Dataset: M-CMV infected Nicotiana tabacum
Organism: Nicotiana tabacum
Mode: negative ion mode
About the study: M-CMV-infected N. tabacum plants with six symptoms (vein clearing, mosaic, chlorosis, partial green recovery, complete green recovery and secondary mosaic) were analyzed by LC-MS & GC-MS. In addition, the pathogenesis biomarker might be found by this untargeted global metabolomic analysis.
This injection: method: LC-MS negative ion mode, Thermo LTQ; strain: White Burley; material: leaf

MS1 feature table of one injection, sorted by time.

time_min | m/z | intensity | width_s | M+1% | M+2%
5.56 | 489.4 | 1.3e4 | 2 | - | -
5.56 | 267.4 | 1.1e4 | 3 | - | -
5.56 | 667.5 | 1.0e4 | 18 | - | -
5.56 | 409.4 | 7.7e3 | 3 | - | -
5.57 | 286.6 | 4.9e4 | 2 | 14 | -
5.57 | 285.5 | 1.9e4 | 2 | - | -
5.57 | 411.3 | 1.4e4 | 2 | - | -
5.57 | 301.4 | 1.4e4 | 2 | 23 | -
5.57 | 489.1 | 6.6e3 | 2 | - | -
5.57 | 632.2 | 6.1e3 | 2 | - | -
5.58 | 396.4 | 1.6e4 | 2 | - | -
5.58 | 534.2 | 1.4e4 | 2 | - | -
5.58 | 845.5 | 8.0e3 | 9 | - | -
5.58 | 773.7 | 7.2e3 | 7 | - | -
5.58 | 804.9 | 5.9e3 | 2 | - | -
5.59 | 255.3 | 1.2e6 | 2 | 17 | 2
5.59 | 473.4 | 4.1e5 | 2 | 31 | 7
5.59 | 534.8 | 1.7e5 | 2 | 20 | 4
5.59 | 884.1 | 5.5e4 | 14 | - | -
5.59 | 511.2 | 1.9e4 | 1 | 44 | -
5.59 | 533.6 | 1.2e4 | 2 | - | -
5.59 | 918.9 | 1.0e4 | 1 | - | -
5.59 | 849.4 | 1.0e4 | 18 | - | -
5.59 | 379.7 | 8.4e3 | 6 | - | -
5.59 | 876.7 | 6.8e3 | 3 | 81 | -
5.59 | 513.3 | 2.8e4 | 2 | 25 | -
5.59 | 405.5 | 1.7e4 | 50 | - | -
5.59 | 869.7 | 1.2e4 | 3 | - | -
5.59 | 819.8 | 8.9e3 | 3 | - | -
5.59 | 592.0 | 8.5e3 | 3 | - | -
5.59 | 510.5 | 8.5e3 | 2 | - | -
5.59 | 808.7 | 8.4e3 | 3 | - | -
5.59 | 709.5 | 7.0e3 | 15 | - | -
5.59 | 509.4 | 7.0e3 | 2 | - | -
5.59 | 918.1 | 6.8e3 | 2 | - | -
5.60 | 793.7 | 1.4e4 | 7 | 38 | 25
5.60 | 894.3 | 8.2e3 | 13 | - | -
5.61 | 397.8 | 3.4e4 | 5 | - | -
5.61 | 870.3 | 3.0e4 | 16 | - | -
5.61 | 495.5 | 1.0e4 | 3 | 43 | -
